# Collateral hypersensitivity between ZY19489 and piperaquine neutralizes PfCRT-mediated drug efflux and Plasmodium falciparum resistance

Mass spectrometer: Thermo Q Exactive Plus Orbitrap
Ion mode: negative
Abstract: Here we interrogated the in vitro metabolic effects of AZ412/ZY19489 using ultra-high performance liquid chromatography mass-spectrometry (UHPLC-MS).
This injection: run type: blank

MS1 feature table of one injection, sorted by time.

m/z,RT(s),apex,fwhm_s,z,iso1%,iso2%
220.027,811,1.1e5,103,-,-,-
238.038,811,9.7e4,106,-,-,-
306.046,811,7.7e4,54,-,-,-
174.025,811,5.2e4,73,-,-,-
150.027,811,4.7e4,97,-,-,-
154.088,812,1.9e5,27,1,11,-
195.027,812,1.3e5,150,-,-,-
165.039,812,9.9e4,120,-,-,-
239.034,812,7.9e4,101,-,-,-
131.014,812,5.8e4,148,-,-,-
305.050,812,5.2e4,55,-,-,-
189.094,812,4.9e4,14,-,-,-
164.042,812,4.7e4,53,-,-,-
193.034,812,4.6e4,130,-,-,-
221.024,812,8.7e4,78,-,-,-
237.042,813,4.7e4,52,-,-,-
219.088,814,1.5e5,13,-,-,-
178.019,815,5.7e4,171,-,-,-
112.986,818,2.0e5,11,-,-,-
129.020,819,4.0e5,7,1,7,-
242.213,819,6.9e4,20,1,17,-
161.046,821,1.6e5,7,-,-,-
219.088,823,1.4e5,18,-,-,-
161.082,827,3.1e5,10,1,7,-
130.051,828,6.6e4,12,-,-,-
145.051,829,2.7e5,8,1,6,-
158.083,831,7.2e4,17,-,-,-
299.235,831,6.5e4,19,-,-,-
261.042,832,1.6e5,70,-,-,-
143.072,833,3.4e5,59,-,-,-
262.039,833,2.5e5,71,-,-,-
263.035,833,1.7e5,71,-,-,-
203.035,833,6.0e4,30,-,-,-
260.046,833,5.2e4,51,-,-,-
203.110,833,5.0e4,95,-,-,-
265.128,833,4.7e4,93,-,-,-
218.032,835,2.9e5,65,-,-,-
271.119,835,1.3e5,5,1,15,-
221.026,835,4.6e4,40,-,-,-
232.156,835,3.5e5,20,1,14,-
219.028,835,2.3e5,72,-,-,-
217.035,835,1.6e5,51,-,-,-
202.039,835,4.8e4,70,-,-,-
278.942,835,4.6e4,10,-,-,-
394.886,836,4.6e4,4,-,-,-
297.135,836,3.5e5,6,1,15,-
186.077,836,5.3e4,5,-,-,-
357.156,837,2.3e5,5,1,19,-
288.968,837,2.0e5,4,-,-,-
147.030,837,1.7e5,6,-,-,-
174.980,837,1.4e5,2,-,-,-
287.971,838,1.7e5,4,-,-,-
333.112,838,1.2e5,4,-,-,-
244.961,838,1.1e5,21,-,-,-
246.956,838,1.1e5,5,-,-,-
174.893,838,1.1e5,3,-,-,-
286.991,838,6.4e4,7,-,-,-
245.960,838,4.6e4,5,-,-,-
174.951,838,1.9e5,9,3,31,-
258.976,838,6.0e4,5,-,-,-
189.041,838,5.1e4,5,-,-,-
258.959,838,5.1e4,5,-,-,-
201.953,838,4.9e4,8,-,-,-
481.085,838,4.3e4,3,-,-,-
209.059,839,5.0e4,14,-,-,-
280.133,839,4.8e4,10,-,-,-
264.138,839,4.7e4,11,-,-,-
274.883,839,3.2e5,11,-,-,-
268.133,839,9.9e4,5,-,-,-
378.914,839,8.0e4,9,-,-,-
272.975,839,7.2e4,13,-,-,-
809.807,839,6.8e4,9,-,-,-
117.020,839,5.7e4,6,-,-,-
177.040,839,5.5e4,6,-,-,-
900.797,839,5.2e4,11,-,-,-
350.933,840,4.2e5,9,-,-,-
388.869,840,1.6e5,33,-,-,-
651.413,840,1.5e5,7,-,-,-
384.904,840,1.5e5,10,-,-,-
350.992,840,1.4e5,9,-,-,-
350.852,840,1.4e5,3,-,-,-
174.627,840,1.4e5,10,-,-,-
138.971,840,1.3e5,6,-,-,-
740.797,840,1.1e5,8,-,-,-
721.824,840,8.9e4,8,-,-,-
175.288,840,8.2e4,10,-,-,-
392.878,840,5.7e4,12,-,-,-
827.879,840,5.5e4,7,-,-,-
349.984,840,5.2e4,9,-,-,-
243.964,840,4.9e4,24,-,-,-
739.897,840,4.8e4,10,2,73,-
775.940,840,4.6e4,7,-,-,-
529.893,840,4.6e4,7,-,-,-
350.910,840,4.1e5,6,-,-,-
739.395,840,3.1e5,7,1,11,-
350.931,840,2.7e5,10,-,-,-
713.842,840,1.8e5,12,-,-,-
526.906,840,1.7e5,7,-,-,-
350.907,840,1.5e5,6,-,-,-
564.833,840,1.1e5,22,-,-,-
